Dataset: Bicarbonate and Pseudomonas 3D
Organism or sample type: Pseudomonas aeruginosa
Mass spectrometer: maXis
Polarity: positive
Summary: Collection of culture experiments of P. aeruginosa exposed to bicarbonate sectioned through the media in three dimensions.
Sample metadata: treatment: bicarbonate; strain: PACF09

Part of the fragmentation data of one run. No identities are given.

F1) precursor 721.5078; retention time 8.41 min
{"data": [[123.0915, 16], [134.0912, 13], [164.9197, 14], [172.1369, 12], [184.0720, 60], [188.0939, 14], [239.2307, 15], [253.0937, 15], [302.0008, 12], [322.2327, 13], [326.9168, 12], [358.1909, 12], [362.2730, 28], [363.2609, 13], [369.2857, 13], [370.2617, 13], [378.3287, 25], [379.2505, 14], [393.3011, 15], [406.3226, 15], [417.3145, 13], [465.3268, 13], [542.5015, 13], [577.5160, 48], [578.5269, 44], [579.5270, 24], [580.1373, 15], [721.5085, 100]]}

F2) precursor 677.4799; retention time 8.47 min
{"data": [[178.1211, 13], [184.0727, 20], [221.2239, 15], [311.2031, 14], [321.2450, 14], [322.2719, 17], [325.2154, 17], [335.1334, 15], [335.2644, 20], [343.2715, 14], [347.2544, 23], [348.2576, 16], [349.2042, 13], [349.2679, 37], [350.2003, 13], [350.2663, 37], [351.2518, 75], [352.2517, 23], [363.1399, 13], [375.1814, 13], [377.3097, 14], [378.3268, 20], [391.2787, 14], [421.2376, 13], [529.9437, 13], [537.4977, 16], [615.4197, 16], [677.4767, 100]]}

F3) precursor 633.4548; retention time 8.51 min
{"data": [[121.0295, 19], [137.0818, 17], [167.1405, 17], [180.8991, 22], [215.0969, 21], [249.1346, 17], [275.1947, 17], [277.2114, 17], [289.1761, 17], [291.1908, 24], [293.2534, 16], [296.1812, 19], [301.1425, 20], [302.2153, 16], [303.2252, 17], [304.2298, 21], [305.2455, 31], [307.2253, 17], [309.0961, 19], [310.1734, 22], [321.2396, 17], [331.2524, 20], [349.2693, 33], [350.2661, 20], [352.2833, 17], [399.2025, 19], [619.3984, 20], [633.4570, 100]]}

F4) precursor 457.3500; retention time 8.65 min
{"data": [[65.9370, 7], [93.0661, 6], [129.0528, 8], [135.0023, 6], [142.9454, 7], [149.1330, 8], [159.0911, 11], [184.0732, 7], [185.1265, 8], [193.9598, 8], [205.1485, 7], [211.1738, 7], [230.2402, 7], [235.2468, 8], [258.2816, 7], [273.0344, 8], [288.2578, 8], [314.1177, 7], [325.3073, 7], [325.3453, 7], [339.3138, 6], [346.2028, 7], [403.2643, 6], [404.3547, 7], [437.3086, 7], [454.5016, 16], [455.4972, 7], [457.3524, 100]]}

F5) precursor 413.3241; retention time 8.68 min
{"data": [[69.9941, 18], [109.1078, 17], [133.1082, 13], [146.0492, 12], [149.1062, 10], [162.0988, 11], [169.1538, 12], [177.1678, 10], [178.1613, 13], [195.1797, 13], [199.1627, 11], [209.0790, 12], [215.0126, 13], [219.1361, 14], [222.1893, 10], [225.1740, 14], [227.1021, 12], [245.2285, 11], [267.2680, 12], [298.2617, 11], [310.3138, 14], [313.1707, 14], [335.2870, 14], [356.2988, 11], [366.3905, 11], [383.7823, 12], [410.4732, 11], [413.3240, 100]]}

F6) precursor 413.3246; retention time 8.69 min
{"data": [[95.0847, 9], [102.0641, 10], [118.0890, 12], [123.0808, 10], [129.0709, 9], [132.1102, 14], [137.0541, 11], [137.0936, 9], [139.1306, 10], [140.9773, 14], [145.0971, 9], [149.1281, 10], [180.0848, 9], [184.0732, 10], [184.0921, 8], [190.1007, 11], [211.1074, 9], [213.0121, 10], [225.1890, 11], [242.2849, 14], [243.1908, 9], [264.2643, 11], [301.1213, 10], [343.1841, 10], [349.3240, 9], [378.3269, 10], [410.4652, 9], [413.3255, 100]]}

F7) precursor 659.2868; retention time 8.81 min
{"data": [[109.0952, 17], [125.0756, 19], [174.0252, 19], [196.0330, 18], [264.2715, 15], [293.1478, 18], [319.2605, 29], [321.2526, 16], [350.0781, 17], [361.1431, 15], [363.2841, 18], [374.2699, 17], [375.2781, 17], [377.3102, 28], [385.2904, 17], [389.2159, 15], [395.0985, 16], [419.3478, 15], [420.3334, 25], [455.3393, 16], [502.4961, 17], [520.5139, 22], [521.5033, 26], [522.5482, 16], [524.6131, 17], [539.3710, 20], [639.3018, 46], [659.2834, 100]]}

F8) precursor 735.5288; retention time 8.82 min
{"data": [[89.0619, 4], [95.0843, 4], [101.0723, 5], [123.8448, 4], [124.9987, 5], [138.0551, 4], [142.9404, 4], [183.9501, 4], [184.0730, 100], [185.0743, 7], [240.2453, 4], [256.2685, 4], [313.2793, 5], [322.0154, 6], [365.3521, 4], [391.2871, 4], [394.2574, 5], [396.2214, 4], [397.2390, 4], [427.2325, 4], [585.9264, 5], [591.5306, 10], [592.5335, 13], [593.5400, 5], [732.4605, 4], [732.5455, 5], [733.5772, 4], [735.5225, 71]]}

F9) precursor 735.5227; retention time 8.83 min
{"data": [[83.0840, 4], [87.0437, 3], [95.0856, 3], [96.9212, 3], [98.9888, 5], [109.1014, 4], [111.1184, 4], [125.0013, 7], [133.1034, 6], [184.0724, 100], [185.0763, 6], [186.0761, 3], [239.2388, 3], [247.1088, 4], [250.1679, 4], [258.1087, 4], [310.2294, 3], [339.2118, 4], [364.2169, 3], [395.2289, 4], [402.1069, 3], [591.5327, 11], [592.5311, 6], [599.5095, 3], [638.4051, 4], [733.2838, 3], [733.5543, 3], [735.5217, 56]]}

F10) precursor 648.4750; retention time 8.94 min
{"data": [[153.0889, 19], [165.1227, 24], [211.0034, 21], [214.0809, 25], [219.1803, 18], [233.2267, 22], [264.2723, 22], [290.1067, 19], [300.2871, 19], [305.2434, 21], [321.2387, 20], [333.2627, 34], [333.2725, 19], [335.2543, 22], [335.2834, 24], [349.2756, 21], [359.7020, 19], [378.2727, 30], [392.3145, 25], [431.3061, 23], [433.3478, 26], [470.0177, 25], [487.4091, 18], [501.9050, 19], [526.1401, 23], [576.4962, 24], [645.9921, 22], [648.4787, 100]]}

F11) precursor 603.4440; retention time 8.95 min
{"data": [[184.0723, 6], [189.0931, 7], [204.0762, 8], [207.1030, 6], [230.7860, 8], [233.0680, 6], [278.1520, 6], [279.1640, 6], [294.1662, 7], [301.1346, 6], [301.3036, 6], [303.2112, 8], [305.2413, 7], [317.1790, 6], [320.2699, 7], [324.2485, 9], [325.2802, 6], [332.2868, 8], [333.2368, 7], [370.0746, 6], [390.3045, 6], [392.3414, 9], [467.1856, 7], [520.3329, 8], [527.7134, 7], [555.5275, 6], [601.4446, 6], [603.4422, 100]]}

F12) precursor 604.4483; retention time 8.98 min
{"data": [[104.1062, 29], [125.0688, 20], [126.0979, 22], [152.1063, 25], [164.9197, 20], [195.1404, 26], [203.1117, 23], [207.9984, 20], [265.1722, 22], [266.8451, 21], [291.2311, 23], [294.2078, 22], [310.1836, 20], [310.2396, 22], [317.2106, 22], [319.2708, 24], [328.8532, 21], [329.2499, 20], [332.0366, 26], [335.2462, 20], [363.1134, 20], [384.9037, 20], [397.3712, 23], [471.2154, 27], [485.2688, 20], [601.5018, 23], [601.6627, 24], [604.4480, 100]]}

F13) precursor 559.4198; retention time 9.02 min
{"data": [[95.0885, 9], [109.1056, 10], [137.0353, 9], [157.0840, 10], [163.1048, 8], [179.1297, 9], [185.0073, 8], [232.1349, 9], [253.0782, 10], [264.2734, 8], [279.1443, 9], [289.1828, 11], [291.2145, 9], [293.1861, 8], [317.1154, 8], [319.2179, 8], [359.2569, 10], [384.0974, 9], [391.1927, 8], [419.1973, 10], [428.3632, 9], [443.4273, 11], [475.2244, 9], [501.5393, 8], [517.3305, 12], [518.3256, 8], [557.3676, 11], [559.4194, 100]]}

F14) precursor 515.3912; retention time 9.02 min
{"data": [[54.9908, 13], [83.0840, 12], [107.0536, 11], [107.0906, 10], [153.0641, 13], [153.0887, 14], [154.0790, 13], [165.1216, 12], [175.0783, 17], [201.9776, 10], [249.1786, 16], [277.1750, 11], [281.2505, 11], [283.2642, 13], [291.2247, 17], [321.2348, 15], [333.0810, 12], [346.1432, 11], [356.1816, 11], [366.2189, 11], [378.2220, 11], [386.4657, 12], [456.2772, 11], [459.4289, 11], [498.3925, 11], [513.3337, 12], [513.3729, 16], [515.3924, 100]]}

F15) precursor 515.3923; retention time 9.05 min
{"data": [[90.9780, 10], [91.9303, 9], [101.0697, 8], [118.9696, 7], [150.1077, 7], [151.0980, 9], [165.0168, 9], [175.1018, 9], [184.0764, 12], [186.0929, 9], [203.1401, 8], [204.0818, 9], [211.1647, 7], [237.1710, 11], [263.1596, 10], [264.2668, 7], [269.2241, 7], [301.1414, 7], [304.0875, 9], [319.2532, 7], [323.7726, 7], [344.1451, 7], [365.1087, 7], [370.2925, 8], [383.1394, 11], [471.4055, 11], [513.3464, 9], [515.3905, 100]]}

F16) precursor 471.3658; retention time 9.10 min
{"data": [[109.0246, 8], [111.0827, 10], [111.1163, 10], [139.0366, 8], [140.0816, 11], [150.1004, 9], [153.0394, 12], [159.0682, 9], [164.0938, 9], [185.0234, 9], [191.1432, 9], [194.2031, 11], [197.1030, 11], [206.0716, 9], [209.1505, 8], [245.1596, 10], [283.2439, 10], [290.1062, 10], [326.3010, 8], [329.2825, 14], [360.1350, 9], [385.2628, 8], [397.3338, 11], [411.1534, 11], [427.1870, 10], [468.5090, 11], [469.2267, 10], [471.3659, 100]]}

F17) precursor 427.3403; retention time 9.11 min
{"data": [[95.0827, 8], [107.0495, 15], [109.0964, 11], [111.0410, 9], [111.1185, 10], [119.1042, 12], [132.9843, 10], [137.1400, 11], [142.9524, 12], [161.1333, 12], [165.1626, 10], [176.0872, 9], [185.0912, 11], [190.0430, 8], [194.0178, 8], [226.9222, 11], [235.9026, 8], [254.9031, 8], [261.0938, 8], [264.2671, 12], [271.9809, 8], [292.2978, 10], [322.1976, 12], [324.3246, 70], [346.2617, 9], [389.2885, 9], [392.2197, 10], [427.3377, 100]]}

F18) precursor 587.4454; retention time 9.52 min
{"data": [[95.0824, 11], [99.0440, 15], [101.0721, 14], [107.0904, 12], [111.0407, 12], [133.0206, 12], [143.9853, 15], [183.1326, 13], [184.0834, 18], [199.0555, 13], [223.1971, 12], [253.2263, 13], [259.0511, 12], [298.2607, 12], [319.9528, 13], [321.1878, 15], [331.2544, 11], [334.2422, 13], [336.3715, 12], [340.1516, 11], [419.3103, 13], [452.2557, 14], [461.3899, 12], [472.7999, 13], [473.2495, 12], [585.5163, 11], [585.8867, 13], [587.4510, 100]]}

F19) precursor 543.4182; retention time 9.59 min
{"data": [[107.0495, 11], [118.0824, 11], [125.0912, 9], [133.0622, 12], [136.0899, 9], [155.1716, 10], [173.0878, 8], [184.0649, 8], [185.1425, 9], [204.1133, 8], [253.1163, 14], [255.2808, 9], [263.1728, 10], [265.2834, 8], [273.1327, 11], [276.9667, 8], [279.1842, 10], [287.1785, 10], [333.2008, 9], [337.3500, 8], [347.1462, 8], [349.2769, 13], [442.3022, 10], [481.5067, 12], [510.2936, 8], [540.5445, 17], [541.3978, 14], [543.4165, 100]]}

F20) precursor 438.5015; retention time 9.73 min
{"data": [[86.0950, 15], [91.0513, 13], [93.0660, 9], [97.1013, 11], [99.1175, 12], [101.0703, 13], [109.0994, 11], [124.0861, 11], [127.0575, 10], [135.1223, 12], [137.0585, 14], [151.1495, 15], [184.9788, 11], [193.1935, 10], [211.0811, 11], [211.1505, 10], [227.0958, 10], [242.2862, 10], [269.2733, 12], [298.2717, 17], [314.2935, 10], [331.2624, 10], [332.0987, 11], [333.1609, 15], [395.3713, 10], [403.3716, 11], [436.3011, 11], [438.5015, 100]]}

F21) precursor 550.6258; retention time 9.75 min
{"data": [[97.0680, 12], [101.0692, 11], [109.1035, 12], [149.0648, 13], [151.1446, 14], [187.1085, 13], [193.1934, 14], [195.1878, 14], [214.1854, 12], [270.3376, 12], [291.1365, 11], [317.2067, 14], [319.1753, 12], [321.1742, 11], [338.3693, 11], [339.1668, 13], [349.1949, 14], [353.2016, 11], [370.4037, 13], [395.2249, 13], [405.3060, 11], [455.2714, 14], [507.3409, 11], [514.3696, 13], [515.4792, 13], [547.3972, 24], [548.3036, 13], [550.6290, 100]]}

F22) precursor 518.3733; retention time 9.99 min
{"data": [[86.0967, 9], [99.0817, 7], [124.0918, 6], [126.0979, 7], [128.1374, 7], [130.1604, 6], [165.1572, 6], [214.1794, 12], [249.0640, 10], [284.2919, 7], [304.6943, 6], [304.8435, 6], [305.1276, 27], [306.1333, 11], [308.3449, 6], [324.9467, 8], [350.3009, 7], [361.1929, 100], [361.3095, 7], [362.1954, 22], [362.2655, 7], [363.2049, 9], [411.4394, 6], [417.2527, 53], [418.2660, 17], [425.2868, 6], [473.3204, 25], [474.3194, 8]]}

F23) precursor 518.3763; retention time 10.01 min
{"data": [[101.0748, 30], [109.1041, 33], [111.0785, 25], [111.0932, 26], [123.0849, 30], [138.1006, 33], [149.0186, 25], [149.0347, 26], [150.0614, 24], [165.0883, 28], [180.9550, 30], [218.1628, 25], [221.1825, 24], [227.2034, 25], [236.9383, 29], [269.8898, 28], [279.1805, 30], [305.1279, 87], [337.2072, 27], [361.1916, 100], [362.1924, 63], [414.4649, 29], [417.2491, 71], [471.4286, 27], [473.3131, 45], [481.3316, 29], [515.1990, 26], [515.4157, 29]]}

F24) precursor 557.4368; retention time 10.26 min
{"data": [[95.0883, 19], [97.1011, 15], [101.0861, 13], [128.0675, 11], [150.1416, 10], [152.1430, 10], [177.1302, 10], [183.1111, 14], [219.1708, 11], [221.1203, 11], [241.1114, 10], [254.1065, 12], [260.1689, 12], [269.1455, 13], [279.1603, 10], [279.2002, 9], [403.3747, 13], [433.2968, 11], [439.3422, 10], [439.3880, 10], [454.5160, 11], [502.1261, 11], [504.3780, 12], [543.4587, 10], [553.8647, 11], [554.3701, 10], [554.5199, 10], [557.4373, 100]]}

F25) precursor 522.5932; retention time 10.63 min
{"data": [[81.0813, 2], [112.0527, 1], [113.1348, 1], [124.0785, 2], [125.0799, 1], [137.0933, 1], [140.1404, 2], [171.1057, 2], [173.0876, 2], [184.0755, 2], [198.1761, 2], [231.1545, 2], [235.2036, 1], [247.1742, 2], [268.2997, 2], [270.2802, 3], [270.3146, 4], [301.0965, 2], [310.3342, 2], [403.3911, 1], [431.4332, 2], [432.3213, 1], [458.3342, 2], [473.1982, 1], [479.4017, 2], [482.5259, 2], [518.0499, 2], [522.5938, 100]]}

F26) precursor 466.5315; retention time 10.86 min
{"data": [[80.0535, 66], [88.0721, 67], [101.0801, 60], [102.0879, 61], [107.0822, 53], [116.0498, 53], [140.9980, 61], [153.1622, 62], [180.1136, 54], [181.1555, 67], [190.0179, 56], [226.2484, 75], [240.2294, 65], [242.0011, 54], [242.1774, 76], [242.2447, 100], [242.2856, 64], [254.2463, 89], [256.2583, 94], [258.2679, 53], [291.0105, 62], [311.3046, 55], [312.3295, 55], [407.2926, 60], [423.3333, 77], [435.9157, 68], [448.1942, 56], [451.5037, 67]]}

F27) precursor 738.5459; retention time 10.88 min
{"data": [[120.9748, 10], [132.1008, 9], [151.0345, 9], [164.0078, 25], [184.0752, 40], [207.1287, 11], [209.1073, 8], [265.2532, 9], [309.1972, 10], [321.1953, 9], [347.2792, 9], [355.2066, 11], [358.2551, 10], [380.2345, 9], [422.2344, 12], [467.3273, 9], [478.3318, 9], [541.0477, 10], [558.4734, 8], [565.1968, 9], [571.4995, 9], [601.5004, 8], [719.0673, 11], [735.4356, 10], [735.5620, 8], [736.4956, 11], [736.5914, 9], [738.5476, 100]]}

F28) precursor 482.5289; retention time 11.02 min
{"data": [[98.1047, 12], [101.0682, 14], [111.0785, 11], [121.0644, 14], [125.1310, 12], [136.0595, 12], [152.1235, 17], [159.1057, 13], [201.1532, 12], [219.1650, 15], [226.2500, 20], [230.2426, 11], [240.2573, 13], [242.2828, 18], [247.1241, 12], [254.2841, 52], [264.2795, 12], [282.3145, 22], [294.3159, 12], [310.3411, 14], [326.3036, 14], [327.3194, 12], [336.3669, 12], [343.2346, 12], [345.3074, 13], [391.2866, 12], [480.5464, 54], [482.5274, 100]]}

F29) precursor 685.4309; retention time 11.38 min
{"data": [[149.0502, 9], [158.9630, 11], [163.1327, 14], [187.9769, 9], [245.1192, 9], [260.1693, 11], [303.1766, 9], [317.2214, 9], [319.2249, 11], [343.1908, 8], [355.1505, 12], [359.2077, 10], [385.1693, 12], [393.2751, 10], [396.2450, 9], [401.7601, 9], [427.1789, 9], [481.2970, 10], [496.2557, 9], [519.3993, 13], [547.4612, 9], [589.4294, 9], [597.3170, 9], [640.4054, 9], [677.3370, 10], [683.4233, 18], [683.5821, 12], [685.4333, 100]]}

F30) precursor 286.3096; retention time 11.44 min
{"data": [[103.0563, 16], [107.0534, 17], [117.8642, 18], [117.9591, 16], [123.1136, 16], [133.0528, 18], [135.1175, 15], [137.0979, 15], [140.9911, 15], [146.0567, 27], [147.0662, 48], [158.0611, 16], [158.9603, 16], [165.1061, 16], [174.0564, 37], [175.0635, 100], [176.0669, 34], [184.0754, 16], [186.0543, 80], [186.0838, 17], [187.0599, 34], [188.0702, 20], [189.0769, 17], [202.0883, 15], [240.2317, 38], [251.2022, 17], [269.1359, 15], [284.2415, 19]]}

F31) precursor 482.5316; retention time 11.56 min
{"data": [[101.0716, 12], [133.0188, 13], [137.1356, 12], [138.1360, 13], [140.1461, 14], [157.0269, 12], [190.9074, 15], [207.1006, 13], [223.8785, 17], [226.2422, 14], [226.2650, 23], [230.0895, 13], [237.1868, 12], [239.0887, 12], [243.9323, 12], [254.2812, 20], [256.2857, 13], [259.2921, 15], [282.3085, 24], [286.3047, 12], [343.1620, 14], [382.1060, 13], [437.2755, 13], [464.5167, 26], [480.1866, 14], [480.3391, 13], [480.5511, 40], [482.5284, 100]]}

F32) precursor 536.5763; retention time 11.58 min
{"data": [[101.0704, 11], [125.0712, 5], [128.0768, 6], [142.9381, 6], [162.9983, 5], [209.1967, 5], [255.0617, 5], [270.3068, 6], [275.6945, 5], [280.2613, 5], [281.2972, 5], [282.2820, 5], [284.2963, 10], [296.9173, 5], [300.2972, 5], [309.8166, 5], [320.8680, 7], [322.1499, 7], [346.1655, 5], [371.1722, 5], [399.7866, 7], [476.2911, 5], [476.3215, 5], [492.5435, 7], [498.3794, 5], [521.5674, 5], [534.2914, 7], [536.5779, 100]]}

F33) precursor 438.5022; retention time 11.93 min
{"data": [[97.1051, 13], [101.0702, 14], [109.0992, 12], [149.0137, 14], [149.1132, 14], [180.9791, 13], [184.9854, 13], [185.9898, 14], [193.1601, 11], [196.0801, 13], [212.1797, 15], [223.1112, 12], [225.2182, 12], [231.2209, 14], [233.2292, 16], [235.0146, 12], [240.2728, 11], [246.2125, 17], [289.1149, 13], [291.2040, 12], [303.1591, 17], [345.2326, 14], [373.2281, 13], [382.1826, 13], [383.1859, 12], [398.1740, 14], [436.2606, 13], [438.4974, 100]]}

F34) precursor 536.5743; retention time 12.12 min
{"data": [[148.0712, 8], [148.9869, 8], [151.0710, 8], [157.9394, 7], [221.1883, 7], [228.0429, 7], [254.2491, 7], [266.2640, 7], [268.2299, 7], [269.1129, 7], [283.0730, 7], [285.0999, 7], [299.0587, 18], [318.8019, 7], [344.9786, 8], [371.2413, 7], [391.3453, 7], [399.8215, 7], [409.1883, 8], [415.8091, 7], [419.4000, 8], [450.3387, 7], [452.1671, 7], [492.2998, 7], [521.6135, 7], [533.3826, 7], [534.5751, 9], [536.5725, 100]]}

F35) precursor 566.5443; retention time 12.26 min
{"data": [[116.0521, 13], [136.1455, 11], [137.1306, 12], [142.1572, 10], [147.0524, 11], [159.1185, 10], [201.1084, 11], [215.0211, 10], [217.0839, 10], [223.2035, 10], [231.1365, 10], [236.2280, 11], [254.2356, 10], [260.1580, 11], [261.0679, 11], [264.2675, 100], [265.2693, 20], [282.2762, 21], [293.1308, 11], [351.1798, 11], [371.1456, 10], [431.0868, 11], [431.2849, 11], [487.4919, 13], [505.4151, 10], [523.5665, 10], [564.2906, 11], [564.4603, 16]]}

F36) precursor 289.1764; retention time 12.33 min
{"data": [[105.0716, 16], [106.0642, 13], [119.0907, 12], [121.0641, 16], [123.0755, 14], [125.0663, 14], [133.0800, 15], [147.0661, 32], [148.0839, 14], [158.1015, 13], [160.0747, 13], [166.0931, 13], [175.0615, 100], [175.0856, 22], [176.0644, 20], [187.0551, 18], [187.1215, 15], [188.0689, 22], [189.1090, 16], [191.1509, 27], [193.0961, 18], [202.0927, 13], [204.0841, 19], [205.1020, 13], [217.1124, 15], [220.1810, 14], [222.1320, 13], [287.1303, 13]]}

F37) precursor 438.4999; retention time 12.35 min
{"data": [[87.0528, 16], [90.9740, 16], [94.0637, 18], [96.9170, 15], [101.0681, 14], [124.0924, 12], [177.1619, 11], [189.0135, 15], [216.0771, 17], [231.0756, 15], [242.1835, 12], [242.2825, 13], [251.1366, 12], [257.2626, 16], [271.2005, 14], [271.3315, 13], [288.1622, 12], [306.2120, 14], [349.1741, 13], [373.3006, 13], [377.3788, 13], [395.3268, 16], [396.2917, 15], [405.2331, 12], [408.4124, 14], [419.3550, 14], [436.2314, 12], [438.4983, 100]]}

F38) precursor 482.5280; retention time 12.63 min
{"data": [[85.0981, 8], [86.1078, 8], [101.0662, 10], [105.0698, 9], [114.1136, 9], [134.1004, 9], [221.0081, 10], [226.2502, 12], [230.1702, 8], [230.2379, 9], [251.0550, 9], [254.2887, 21], [255.2900, 9], [256.2692, 9], [258.2726, 8], [260.1627, 10], [282.3135, 20], [286.3130, 10], [289.2839, 10], [310.3131, 9], [358.0443, 10], [389.4290, 10], [417.4039, 8], [464.5164, 8], [466.5219, 9], [480.4205, 11], [480.5523, 24], [482.5335, 100]]}

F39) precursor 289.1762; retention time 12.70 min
{"data": [[94.0561, 16], [108.0471, 15], [117.9570, 15], [124.0854, 33], [130.0639, 15], [133.0895, 18], [134.0544, 17], [144.9650, 13], [146.0620, 46], [147.0685, 32], [148.0858, 16], [149.0719, 15], [149.0950, 14], [149.1205, 15], [159.0706, 13], [161.0422, 13], [175.0616, 100], [176.0715, 14], [177.0774, 13], [186.0657, 16], [187.0575, 25], [187.1437, 14], [188.0719, 56], [189.0780, 17], [212.0899, 14], [214.1241, 13], [216.1650, 14], [286.9827, 15]]}

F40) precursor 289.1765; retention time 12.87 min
{"data": [[84.0452, 15], [94.8637, 12], [124.0871, 41], [124.8622, 12], [131.0760, 13], [147.0665, 30], [148.0816, 20], [149.0938, 12], [151.1054, 10], [164.1192, 12], [166.1015, 13], [175.0614, 100], [176.0704, 25], [177.0695, 10], [179.1440, 14], [183.0790, 11], [187.0622, 12], [188.0733, 30], [189.0815, 11], [189.1150, 11], [190.0811, 9], [191.1597, 11], [197.0779, 9], [198.1005, 10], [218.0865, 9], [247.0430, 11], [247.1118, 9], [273.2080, 10]]}

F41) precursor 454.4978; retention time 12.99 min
{"data": [[95.0865, 11], [124.0905, 11], [135.1200, 14], [151.1128, 13], [161.0172, 14], [165.0961, 13], [176.0977, 14], [179.0644, 12], [180.0926, 11], [198.2235, 31], [202.2150, 11], [231.2091, 14], [233.1506, 11], [254.2793, 21], [255.0522, 11], [255.2808, 14], [260.1567, 15], [285.0669, 11], [287.1717, 12], [298.2820, 11], [299.6877, 11], [351.1463, 11], [353.2764, 13], [404.3103, 12], [408.4174, 12], [436.4911, 22], [452.5180, 13], [454.4931, 100]]}

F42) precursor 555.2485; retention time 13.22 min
{"data": [[90.9837, 7], [138.9921, 8], [140.9133, 8], [166.0936, 10], [167.9973, 8], [177.1066, 8], [182.9813, 8], [184.0108, 7], [200.9476, 8], [207.1191, 10], [216.8671, 9], [226.9512, 12], [227.0327, 11], [230.0980, 9], [268.0607, 100], [269.0638, 24], [269.1458, 9], [270.0534, 19], [270.1283, 9], [309.0840, 38], [311.0906, 23], [316.8427, 8], [346.0172, 9], [350.1150, 8], [424.9017, 7], [444.0551, 7], [469.1898, 8], [487.2151, 8]]}

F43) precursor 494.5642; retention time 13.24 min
{"data": [[138.0958, 9], [147.0498, 10], [147.0956, 8], [182.2004, 7], [198.0528, 9], [204.0873, 8], [214.0367, 8], [216.9108, 8], [223.2031, 8], [242.2610, 8], [245.2371, 7], [262.8144, 9], [268.2983, 8], [271.1745, 8], [271.2236, 9], [279.0375, 7], [289.1012, 8], [290.8953, 7], [301.7520, 8], [322.3004, 8], [329.0694, 9], [375.1197, 8], [382.1281, 8], [459.8415, 8], [461.4413, 9], [491.4358, 7], [492.5435, 9], [494.5636, 100]]}

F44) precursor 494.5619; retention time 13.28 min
{"data": [[81.0671, 15], [137.1260, 10], [148.0836, 10], [181.0221, 10], [193.0775, 10], [200.8576, 10], [205.0173, 11], [213.0814, 10], [216.0835, 10], [217.9341, 9], [224.0715, 9], [231.1185, 13], [235.0332, 12], [254.2502, 12], [255.2617, 11], [270.3148, 13], [271.2732, 11], [292.9301, 10], [293.9380, 9], [295.9624, 10], [306.8915, 12], [335.7164, 9], [388.0422, 10], [391.1928, 13], [421.8264, 9], [492.3009, 9], [492.5390, 12], [494.5677, 100]]}

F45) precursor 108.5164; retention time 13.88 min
{"data": [[68.9633, 35], [72.9362, 47], [79.9416, 31], [81.9367, 100], [82.9372, 34], [89.9494, 37], [99.9479, 96], [100.9463, 32], [101.9493, 40], [102.9574, 21]]}
